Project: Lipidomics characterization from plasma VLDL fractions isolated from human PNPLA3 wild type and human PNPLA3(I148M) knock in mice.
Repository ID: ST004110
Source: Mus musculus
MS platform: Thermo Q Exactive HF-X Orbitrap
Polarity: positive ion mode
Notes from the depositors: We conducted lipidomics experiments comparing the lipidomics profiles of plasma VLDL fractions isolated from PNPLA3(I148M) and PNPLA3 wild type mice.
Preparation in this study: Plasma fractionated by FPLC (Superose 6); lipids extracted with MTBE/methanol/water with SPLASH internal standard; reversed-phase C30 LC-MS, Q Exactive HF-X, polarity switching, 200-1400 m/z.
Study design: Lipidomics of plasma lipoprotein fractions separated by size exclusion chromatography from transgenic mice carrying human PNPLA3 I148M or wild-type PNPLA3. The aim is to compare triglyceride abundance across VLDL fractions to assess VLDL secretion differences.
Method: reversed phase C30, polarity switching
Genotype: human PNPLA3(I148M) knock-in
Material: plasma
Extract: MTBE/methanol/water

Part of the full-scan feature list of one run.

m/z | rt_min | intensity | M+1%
469.3930 | 13.13 | 2.5e5 | -
1021.8523 | 13.13 | 1.9e5 | -
679.6365 | 13.13 | 1.9e5 | -
761.6837 | 13.13 | 1.8e5 | -
337.1602 | 13.13 | 1.8e5 | -
797.6499 | 13.14 | 3.6e5 | -
224.9599 | 13.14 | 3.4e5 | -
223.0700 | 13.14 | 3.3e5 | -
806.5782 | 13.14 | 2.6e5 | -
745.6934 | 13.14 | 2.2e5 | -
645.4985 | 13.14 | 1.7e5 | -
301.4888 | 13.14 | 1.6e5 | -
226.0121 | 13.14 | 1.6e5 | -
281.1722 | 13.14 | 1.5e5 | -
208.1332 | 13.14 | 1.2e5 | -
1152.4014 | 13.16 | 2.7e5 | -
425.3665 | 13.16 | 2.5e5 | -
911.5725 | 13.16 | 2.4e5 | -
751.6352 | 13.16 | 1.9e5 | -
717.6141 | 13.16 | 1.8e5 | -
323.1826 | 13.16 | 1.7e5 | -
302.3053 | 13.16 | 1.3e5 | -
730.6643 | 13.17 | 3.7e5 | -
764.0994 | 13.17 | 2.5e5 | -
454.3130 | 13.17 | 1.6e5 | -
759.6724 | 13.19 | 3.8e5 | -
708.4943 | 13.19 | 3.5e5 | -
785.6860 | 13.19 | 2.3e5 | -
859.7606 | 13.19 | 2.1e5 | -
381.1493 | 13.19 | 1.9e5 | -
301.4853 | 13.19 | 1.7e5 | -
663.6403 | 13.19 | 1.2e5 | -
680.5773 | 13.20 | 3.5e5 | -
585.4775 | 13.20 | 1.5e5 | -
743.6769 | 13.22 | 2.6e5 | -
814.7161 | 13.22 | 2.5e5 | 56
339.1775 | 13.22 | 2.1e5 | -
384.3473 | 13.22 | 1.8e5 | -
689.6438 | 13.22 | 1.7e5 | -
266.1728 | 13.22 | 1.7e5 | -
408.3325 | 13.22 | 1.7e5 | -
335.2191 | 13.22 | 1.6e5 | -
240.1899 | 13.22 | 1.3e5 | -
833.5699 | 13.22 | 1.3e5 | -
293.2699 | 13.22 | 1.2e5 | -
735.6379 | 13.23 | 1.9e5 | -
203.1504 | 13.23 | 1.9e5 | -
784.5850 | 13.23 | 1.8e5 | -
749.5253 | 13.25 | 1.9e5 | -
423.3455 | 13.25 | 1.7e5 | -
297.1671 | 13.25 | 1.6e5 | -
776.5533 | 13.25 | 1.6e5 | -
476.3069 | 13.25 | 1.4e5 | -
251.2230 | 13.25 | 1.3e5 | -
271.1766 | 13.25 | 1.3e5 | -
309.1306 | 13.25 | 1.2e5 | -
306.0313 | 13.25 | 1.2e5 | -
760.6670 | 13.26 | 3.7e5 | -
287.1827 | 13.26 | 1.4e5 | -
337.1980 | 13.26 | 1.2e5 | -
714.6586 | 13.26 | 1.2e5 | -
302.2337 | 13.26 | 1.2e5 | -
453.3983 | 13.28 | 1.7e5 | -
339.2141 | 13.28 | 1.4e5 | -
279.1574 | 13.28 | 1.4e5 | -
373.1831 | 13.28 | 1.2e5 | -
212.1759 | 13.28 | 1.1e5 | -
407.3353 | 13.28 | 9.8e4 | -
266.1476 | 13.29 | 1.4e5 | -
475.4625 | 13.29 | 9.6e4 | -
258.1562 | 13.31 | 1.5e5 | -
392.2878 | 13.31 | 1.2e5 | -
220.9346 | 13.31 | 1.1e5 | -
295.2492 | 13.31 | 1.1e5 | -
253.1773 | 13.31 | 1.0e5 | -
222.1348 | 13.32 | 1.1e5 | -
349.2346 | 13.32 | 9.9e4 | -
732.5476 | 13.34 | 1.6e5 | -
294.2278 | 13.34 | 1.2e5 | -
331.0316 | 13.34 | 1.2e5 | -
218.1080 | 13.34 | 1.2e5 | -
390.2979 | 13.34 | 1.1e5 | -
291.2537 | 13.35 | 1.4e5 | -
224.9566 | 13.35 | 1.2e5 | -
268.1024 | 13.35 | 1.1e5 | -
414.2699 | 13.35 | 9.8e4 | -
341.1571 | 13.35 | 9.5e4 | -
638.6077 | 13.37 | 3.5e5 | 38
1072.3077 | 13.37 | 1.4e5 | 96
512.3011 | 13.37 | 1.1e5 | -
211.1441 | 13.37 | 9.6e4 | -
245.1362 | 13.40 | 1.1e5 | -
343.2244 | 13.41 | 1.3e5 | -
213.1711 | 13.43 | 1.5e5 | -
568.5673 | 13.43 | 1.0e5 | -
313.1168 | 13.44 | 1.4e5 | -
668.6185 | 13.46 | 2.7e5 | -
740.5784 | 13.46 | 1.4e5 | -
353.2294 | 13.46 | 1.4e5 | -
214.1802 | 13.46 | 1.4e5 | -
228.1169 | 13.46 | 1.4e5 | -
249.1462 | 13.46 | 1.1e5 | -
747.5665 | 13.46 | 1.1e5 | -
570.5479 | 13.46 | 1.1e5 | -
204.1239 | 13.46 | 1.0e5 | -
321.2037 | 13.46 | 9.7e4 | -
710.5611 | 13.47 | 2.4e5 | -
733.5487 | 13.47 | 2.1e5 | -
309.1672 | 13.47 | 9.7e4 | -
208.1333 | 13.49 | 1.0e5 | -
356.9093 | 13.50 | 1.7e5 | -
279.1576 | 13.50 | 1.3e5 | -
328.2845 | 13.50 | 9.7e4 | -
220.9347 | 13.52 | 1.2e5 | -
340.3324 | 13.52 | 1.2e5 | -
365.1925 | 13.53 | 9.5e4 | -
309.1306 | 13.56 | 1.1e5 | -
275.2775 | 13.59 | 1.3e5 | -
381.1495 | 13.59 | 1.0e5 | -
215.2201 | 13.59 | 9.8e4 | -
780.6357 | 13.61 | 3.0e5 | 60
381.3406 | 13.61 | 1.2e5 | -
266.1386 | 13.61 | 1.0e5 | -
266.2228 | 13.61 | 9.8e4 | -
251.2231 | 13.62 | 9.8e4 | -
210.1602 | 13.64 | 1.5e5 | -
254.1693 | 13.64 | 1.2e5 | -
392.2880 | 13.64 | 1.0e5 | -
240.1531 | 13.65 | 1.6e5 | -
240.1900 | 13.65 | 1.2e5 | -
503.4936 | 13.65 | 1.2e5 | -
629.5036 | 13.65 | 1.1e5 | -
259.1519 | 13.65 | 1.1e5 | -
250.1298 | 13.65 | 9.5e4 | -
496.3852 | 13.66 | 1.4e5 | -
238.1661 | 13.66 | 1.1e5 | -
747.5668 | 13.66 | 1.0e5 | -
274.2014 | 13.69 | 1.5e5 | -
265.1773 | 13.71 | 1.2e5 | -
738.6485 | 13.71 | 1.2e5 | -
307.1881 | 13.71 | 1.2e5 | -
225.1606 | 13.71 | 1.0e5 | -
595.5235 | 13.71 | 1.0e5 | -
704.5224 | 13.72 | 1.4e5 | -
343.0450 | 13.72 | 1.3e5 | -
405.1257 | 13.72 | 1.2e5 | -
268.1021 | 13.72 | 1.1e5 | -
512.3015 | 13.72 | 1.0e5 | -
287.1828 | 13.74 | 1.1e5 | -
285.2982 | 13.74 | 1.1e5 | -
432.2384 | 13.74 | 1.0e5 | -
256.0870 | 13.75 | 1.2e5 | -
345.0473 | 13.75 | 1.2e5 | -
340.3326 | 13.75 | 1.1e5 | -
267.1441 | 13.75 | 9.7e4 | -
270.1560 | 13.77 | 1.3e5 | -
263.1867 | 13.77 | 1.1e5 | -
205.0749 | 13.77 | 1.1e5 | -
730.6860 | 13.78 | 3.5e5 | 48
215.1390 | 13.78 | 1.0e5 | -
221.1013 | 13.78 | 9.5e4 | -
801.7206 | 13.80 | 1.8e5 | 53
393.3343 | 13.80 | 1.1e5 | -
475.4627 | 13.80 | 1.0e5 | -
277.0694 | 13.81 | 1.4e5 | -
267.1931 | 13.81 | 1.3e5 | -
295.2493 | 13.81 | 1.2e5 | -
224.9568 | 13.81 | 1.0e5 | -
372.2804 | 13.81 | 9.6e4 | -
364.3056 | 13.83 | 1.2e5 | -
246.1205 | 13.83 | 1.0e5 | -
218.1082 | 13.84 | 1.2e5 | -
591.5650 | 13.84 | 1.0e5 | -
331.2092 | 13.86 | 1.3e5 | -
215.1755 | 13.86 | 1.2e5 | -
478.4817 | 13.86 | 1.1e5 | -
321.2643 | 13.86 | 1.0e5 | -
220.9347 | 13.86 | 9.7e4 | -
246.2428 | 13.87 | 1.3e5 | -
353.2297 | 13.87 | 1.0e5 | -
337.1380 | 13.87 | 1.0e5 | -
243.0194 | 13.87 | 9.4e4 | -
551.2410 | 13.89 | 1.0e5 | -
339.3735 | 13.89 | 9.4e4 | -
201.1235 | 13.90 | 1.0e5 | -
245.1362 | 13.91 | 9.7e4 | -
231.1351 | 13.93 | 1.2e5 | -
309.1675 | 13.93 | 1.1e5 | -
770.6902 | 13.93 | 9.9e4 | -
834.6038 | 13.94 | 2.6e5 | 54
561.5725 | 13.94 | 9.7e4 | -
278.1601 | 13.99 | 9.7e4 | -
734.5705 | 14.00 | 1.4e5 | -
219.0859 | 14.00 | 1.1e5 | -
243.0194 | 14.00 | 1.0e5 | -
244.1405 | 14.02 | 1.5e5 | -
229.1047 | 14.02 | 1.5e5 | -
518.5147 | 14.02 | 1.3e5 | -
227.2118 | 14.02 | 1.1e5 | -
242.1611 | 14.02 | 9.9e4 | -
430.3643 | 14.02 | 9.6e4 | -
313.1620 | 14.03 | 1.3e5 | -
372.2802 | 14.03 | 1.3e5 | -
576.5567 | 14.05 | 1.2e5 | -
604.5515 | 14.06 | 1.4e5 | -
208.1333 | 14.06 | 1.0e5 | -
307.2491 | 14.08 | 1.1e5 | -
245.1721 | 14.09 | 1.7e5 | -
295.2243 | 14.09 | 1.4e5 | -
381.3406 | 14.09 | 1.2e5 | -
321.2039 | 14.09 | 1.1e5 | -
487.3610 | 14.09 | 1.0e5 | -
557.4460 | 14.11 | 1.7e5 | -
542.4270 | 14.11 | 1.2e5 | -
378.3212 | 14.11 | 1.2e5 | -
266.1476 | 14.11 | 1.1e5 | -
211.1441 | 14.11 | 1.1e5 | -
629.5036 | 14.11 | 1.1e5 | -
216.1595 | 14.11 | 9.4e4 | -
230.1753 | 14.12 | 1.1e5 | -
477.4784 | 14.14 | 3.1e5 | -
209.1649 | 14.15 | 1.2e5 | -
414.2698 | 14.15 | 1.0e5 | -
762.5921 | 14.16 | 1.2e5 | -
747.5668 | 14.18 | 1.0e5 | -
381.1498 | 14.18 | 9.9e4 | -
207.0854 | 14.19 | 1.6e5 | -
405.1257 | 14.19 | 1.1e5 | -
221.1013 | 14.19 | 1.0e5 | -
786.6017 | 14.21 | 1.0e5 | -
503.4937 | 14.22 | 1.1e5 | -
245.1362 | 14.22 | 1.1e5 | -
225.1605 | 14.22 | 1.0e5 | -
293.2088 | 14.24 | 1.4e5 | -
249.1463 | 14.24 | 1.3e5 | -
251.1254 | 14.24 | 1.2e5 | -
275.1467 | 14.24 | 1.1e5 | -
409.3720 | 14.24 | 1.1e5 | -
277.2021 | 14.24 | 1.0e5 | -
668.6183 | 14.24 | 1.0e5 | -
478.4816 | 14.24 | 9.4e4 | -
201.1236 | 14.25 | 1.1e5 | -
532.4401 | 14.27 | 1.6e5 | -
218.1082 | 14.28 | 1.1e5 | -
537.3954 | 14.30 | 2.0e5 | -
241.0696 | 14.30 | 1.3e5 | -
429.3189 | 14.30 | 1.3e5 | -
679.6353 | 14.30 | 1.2e5 | -
212.1758 | 14.30 | 1.0e5 | -
313.9962 | 14.30 | 9.6e4 | -
327.2020 | 14.30 | 9.4e4 | -
595.5236 | 14.31 | 1.4e5 | -
251.2231 | 14.31 | 1.2e5 | -
430.3642 | 14.31 | 1.2e5 | -
330.0314 | 14.33 | 1.5e5 | -
235.1916 | 14.33 | 1.1e5 | -
321.2644 | 14.33 | 9.9e4 | -
577.5132 | 14.34 | 1.0e5 | -
537.5359 | 14.36 | 3.2e5 | 41
243.0194 | 14.36 | 1.1e5 | -
248.1869 | 14.36 | 1.0e5 | -
559.5184 | 14.37 | 1.9e5 | 52
512.3014 | 14.37 | 1.4e5 | -
356.2853 | 14.37 | 1.3e5 | -
353.1931 | 14.37 | 1.0e5 | -
240.1706 | 14.39 | 1.3e5 | -
263.1865 | 14.39 | 1.2e5 | -
223.0701 | 14.39 | 1.1e5 | -
241.0956 | 14.39 | 1.1e5 | -
665.4603 | 14.39 | 1.0e5 | -
204.1239 | 14.39 | 9.9e4 | -
295.2492 | 14.40 | 1.2e5 | -
311.2558 | 14.41 | 1.4e5 | -
220.9346 | 14.41 | 1.3e5 | -
309.1672 | 14.41 | 1.2e5 | -
748.5217 | 14.41 | 1.1e5 | -
270.1560 | 14.41 | 9.8e4 | -
1074.9492 | 14.43 | 1.7e5 | -
251.4588 | 14.43 | 1.3e5 | -
1113.9681 | 14.43 | 1.2e5 | -
286.2377 | 14.43 | 1.0e5 | -
1041.9295 | 14.44 | 2.8e5 | -
1067.9457 | 14.44 | 2.8e5 | -
245.9633 | 14.44 | 2.6e5 | -
356.9094 | 14.44 | 1.7e5 | -
246.2141 | 14.44 | 1.7e5 | -
246.2220 | 14.44 | 1.3e5 | -
364.3055 | 14.44 | 1.3e5 | -
321.2645 | 14.44 | 1.1e5 | -
251.7099 | 14.44 | 1.1e5 | -
1085.9632 | 14.44 | 1.0e5 | -
1096.9710 | 14.46 | 1.8e5 | -
245.9713 | 14.46 | 1.7e5 | -
665.6003 | 14.46 | 1.6e5 | -
315.1225 | 14.46 | 1.5e5 | -
226.0121 | 14.46 | 1.4e5 | -
476.3070 | 14.46 | 1.2e5 | -
265.1773 | 14.46 | 1.1e5 | -
998.8871 | 14.47 | 2.6e5 | 73
1051.9721 | 14.47 | 2.0e5 | 68
1007.9429 | 14.47 | 1.9e5 | 70
224.9556 | 14.47 | 1.5e5 | -
541.4511 | 14.47 | 1.4e5 | -
302.2338 | 14.47 | 1.4e5 | -
1098.9755 | 14.47 | 1.3e5 | -
339.3735 | 14.47 | 1.1e5 | -
1158.0126 | 14.49 | 2.3e5 | 93
1048.9737 | 14.49 | 1.3e5 | -
248.0455 | 14.49 | 1.3e5 | -
393.3343 | 14.49 | 1.2e5 | -
961.8919 | 14.49 | 1.1e5 | -
578.5707 | 14.49 | 9.6e4 | -
667.6628 | 14.50 | 1.0e5 | -
1022.9618 | 14.52 | 1.4e5 | -
256.0869 | 14.52 | 1.3e5 | -
339.2141 | 14.52 | 1.2e5 | -
343.0449 | 14.53 | 1.4e5 | -
231.1351 | 14.53 | 1.2e5 | -
962.8950 | 14.53 | 1.1e5 | -
542.4269 | 14.55 | 1.5e5 | -
305.0291 | 14.55 | 1.3e5 | -
203.1504 | 14.55 | 1.1e5 | -
254.1692 | 14.56 | 1.1e5 | -
432.2386 | 14.56 | 1.1e5 | -
207.1493 | 14.56 | 1.0e5 | -
335.2554 | 14.56 | 1.0e5 | -
430.3645 | 14.59 | 1.1e5 | -
356.9094 | 14.61 | 1.3e5 | -
302.3054 | 14.61 | 1.3e5 | -
282.1175 | 14.61 | 9.8e4 | -
338.2175 | 14.62 | 1.3e5 | -
294.2279 | 14.62 | 1.0e5 | -
565.4807 | 14.65 | 1.1e5 | -
230.1752 | 14.65 | 1.1e5 | -
560.5253 | 14.66 | 2.3e5 | -
313.1620 | 14.66 | 1.4e5 | -
414.2700 | 14.66 | 1.2e5 | -
392.2878 | 14.66 | 1.1e5 | -
263.1497 | 14.66 | 1.1e5 | -
647.5592 | 14.68 | 3.1e5 | -
625.5771 | 14.68 | 1.6e5 | -
267.1931 | 14.68 | 1.2e5 | -
413.3237 | 14.68 | 1.1e5 | -
271.1765 | 14.68 | 1.1e5 | -
263.1867 | 14.69 | 1.3e5 | -
265.1774 | 14.71 | 1.1e5 | -
293.2088 | 14.71 | 1.1e5 | -
267.1569 | 14.72 | 1.7e5 | -
266.1476 | 14.72 | 1.2e5 | -
309.1673 | 14.72 | 1.2e5 | -
248.0454 | 14.72 | 1.1e5 | -
204.1240 | 14.72 | 1.0e5 | -
344.0471 | 14.74 | 1.4e5 | -
329.0292 | 14.74 | 1.2e5 | -
645.4989 | 14.75 | 1.2e5 | -
245.1721 | 14.77 | 1.8e5 | -
730.6833 | 14.80 | 1.2e5 | -
629.5035 | 14.81 | 1.2e5 | -
211.1442 | 14.81 | 1.1e5 | -
209.1649 | 14.81 | 1.0e5 | -
353.2299 | 14.81 | 9.6e4 | -
233.1537 | 14.83 | 1.3e5 | -
251.2230 | 14.83 | 1.1e5 | -
207.1493 | 14.83 | 1.1e5 | -
392.2879 | 14.83 | 1.1e5 | -
487.3610 | 14.83 | 1.0e5 | -
307.2490 | 14.84 | 1.3e5 | -
341.2300 | 14.84 | 1.1e5 | -
665.6005 | 14.84 | 1.1e5 | -
744.5547 | 14.86 | 1.7e5 | -
215.1755 | 14.86 | 1.3e5 | -
372.2803 | 14.86 | 1.1e5 | -
245.1362 | 14.86 | 1.0e5 | -
281.1599 | 14.86 | 1.0e5 | -
267.1930 | 14.88 | 1.2e5 | -
215.1390 | 14.88 | 9.4e4 | -
302.2339 | 14.90 | 1.5e5 | -
248.0454 | 14.90 | 9.8e4 | -
283.0702 | 14.90 | 9.5e4 | -
223.0701 | 14.91 | 1.4e5 | -
270.1561 | 14.91 | 1.1e5 | -
294.2278 | 14.94 | 1.1e5 | -
430.3644 | 14.94 | 1.1e5 | -
321.2037 | 14.94 | 9.6e4 | -
475.4627 | 14.96 | 1.1e5 | -
381.3404 | 14.97 | 1.4e5 | -
335.2191 | 14.97 | 1.2e5 | -
730.6825 | 14.97 | 1.2e5 | -
240.1706 | 14.97 | 1.1e5 | -
313.9963 | 14.97 | 1.1e5 | -
263.1865 | 14.97 | 1.0e5 | -
666.6389 | 14.99 | 2.7e5 | 65
219.0860 | 14.99 | 1.1e5 | -
747.5247 | 14.99 | 9.8e4 | -
335.2554 | 14.99 | 9.6e4 | -
786.2341 | 14.99 | 9.5e4 | -
532.5304 | 15.00 | 1.6e5 | -
564.5367 | 15.00 | 1.2e5 | -
393.3352 | 15.00 | 1.1e5 | -
341.2300 | 15.00 | 1.1e5 | -
